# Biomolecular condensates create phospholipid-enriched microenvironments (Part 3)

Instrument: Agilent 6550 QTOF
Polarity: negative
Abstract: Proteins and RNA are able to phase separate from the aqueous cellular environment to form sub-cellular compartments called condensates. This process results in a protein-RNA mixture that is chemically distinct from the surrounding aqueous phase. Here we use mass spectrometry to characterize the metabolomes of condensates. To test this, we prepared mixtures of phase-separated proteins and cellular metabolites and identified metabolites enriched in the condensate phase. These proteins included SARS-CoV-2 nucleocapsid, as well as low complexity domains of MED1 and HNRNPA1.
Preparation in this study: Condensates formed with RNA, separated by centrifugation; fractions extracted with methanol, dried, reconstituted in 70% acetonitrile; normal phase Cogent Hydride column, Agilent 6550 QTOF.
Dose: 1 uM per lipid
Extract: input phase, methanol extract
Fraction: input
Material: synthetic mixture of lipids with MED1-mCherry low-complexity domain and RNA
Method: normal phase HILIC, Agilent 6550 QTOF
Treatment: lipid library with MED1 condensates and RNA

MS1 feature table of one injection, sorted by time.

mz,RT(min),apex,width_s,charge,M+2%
658.064,1.60,2.3e4,13,-,-
373.012,1.60,2.1e4,17,-,-
335.046,1.62,3.6e4,16,-,-
328.169,1.62,3.6e4,11,-,-
381.010,1.62,3.4e4,4,-,-
235.004,1.62,3.2e4,14,-,-
378.012,1.62,2.8e4,4,-,-
316.041,1.62,2.2e4,15,-,-
418.063,1.62,2.0e4,5,-,-
580.093,1.62,1.9e4,12,-,-
162.021,1.62,1.9e4,15,-,-
135.971,1.62,1.7e4,14,-,-
941.209,1.62,1.7e4,6,-,-
448.030,1.62,1.7e4,10,-,-
330.164,1.62,1.7e4,6,-,-
692.400,1.62,1.5e4,8,-,-
218.991,1.64,3.9e4,4,-,-
446.005,1.64,3.7e4,4,-,-
213.007,1.64,3.1e4,4,-,-
342.024,1.64,2.6e4,8,-,-
252.016,1.64,2.4e4,16,-,-
298.033,1.64,2.4e4,15,-,-
215.092,1.64,2.0e4,4,-,-
248.021,1.64,1.9e4,9,-,-
346.006,1.64,1.6e4,15,-,-
173.055,1.64,1.6e4,4,-,-
358.055,1.65,2.2e4,9,-,-
352.984,1.67,2.7e4,4,-,-
394.004,1.68,3.7e4,4,-,-
319.115,1.82,2.9e4,22,-,-
252.942,1.85,3.8e4,12,-,-
257.925,1.85,3.7e4,6,-,-
261.073,1.88,2.9e4,30,-,-
263.012,1.92,3.1e4,18,-,-
194.906,1.92,3.0e4,15,-,-
132.954,1.97,3.3e4,17,-,-
358.056,1.97,3.2e4,9,-,-
96.960,1.97,3.2e4,12,-,-
253.145,1.97,2.8e4,16,-,-
153.869,1.97,2.6e4,4,-,-
